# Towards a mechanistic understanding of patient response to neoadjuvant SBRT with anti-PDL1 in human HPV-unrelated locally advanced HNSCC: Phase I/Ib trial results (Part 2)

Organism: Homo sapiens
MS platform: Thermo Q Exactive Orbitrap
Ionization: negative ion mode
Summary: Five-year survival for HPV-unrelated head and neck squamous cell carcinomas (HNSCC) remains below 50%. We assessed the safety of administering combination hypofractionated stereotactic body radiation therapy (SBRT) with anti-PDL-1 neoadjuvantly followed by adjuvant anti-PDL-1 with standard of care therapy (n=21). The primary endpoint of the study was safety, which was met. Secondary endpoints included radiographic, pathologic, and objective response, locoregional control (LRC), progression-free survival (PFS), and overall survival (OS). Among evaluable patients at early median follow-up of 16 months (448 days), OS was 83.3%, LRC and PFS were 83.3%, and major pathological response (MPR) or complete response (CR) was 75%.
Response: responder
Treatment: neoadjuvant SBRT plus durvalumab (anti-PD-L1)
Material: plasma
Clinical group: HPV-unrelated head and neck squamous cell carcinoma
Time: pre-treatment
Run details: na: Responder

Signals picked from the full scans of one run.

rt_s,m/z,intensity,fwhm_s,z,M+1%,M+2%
186,301.238,2.8e5,2,-,-,-
188,327.254,4.9e5,2,-,-,-
188,128.012,3.0e5,17,-,-,-
188,281.248,1.9e7,2,1,19,2
188,563.504,6.5e5,2,1,40,-
188,103.016,6.2e5,8,-,-,-
188,163.025,5.2e5,47,-,-,-
189,611.544,3.1e5,3,1,46,-
189,134.893,3.0e5,3,-,-,-
191,141.019,1.9e6,47,-,-,-
191,103.016,5.9e5,3,-,-,-
191,175.025,2.8e5,47,-,-,-
192,154.027,2.4e5,7,-,-,-
192,307.264,2.3e5,2,-,-,-
195,103.016,6.8e5,6,-,-,-
200,103.016,5.4e5,2,-,-,-
204,93.008,2.1e6,43,-,-,-
204,118.003,1.0e6,47,1,6,-
204,107.011,5.7e5,30,-,-,-
204,107.024,5.6e5,47,-,-,-
204,80.000,5.5e5,30,-,-,-
204,109.003,2.8e5,31,-,-,-
204,132.019,8.6e5,47,1,6,-
204,146.035,5.9e5,47,-,-,-
204,142.040,4.4e5,47,1,8,-
204,169.051,4.0e5,47,-,-,-
204,158.035,3.9e5,44,-,-,-
204,128.012,3.8e5,35,-,-,-
204,184.026,3.6e5,47,-,-,-
204,150.030,2.8e5,47,-,-,-
204,133.998,2.8e5,44,-,-,-
204,158.010,2.8e5,47,-,-,-
205,184.062,6.7e5,48,-,-,-
205,130.027,6.3e5,47,-,-,-
205,144.043,5.9e5,44,-,-,-
205,166.015,3.4e5,45,-,-,-
205,195.042,3.4e5,45,-,-,-
205,146.022,2.4e5,47,-,-,-
206,170.046,1.5e6,47,1,8,-
206,156.030,1.0e6,47,-,-,-
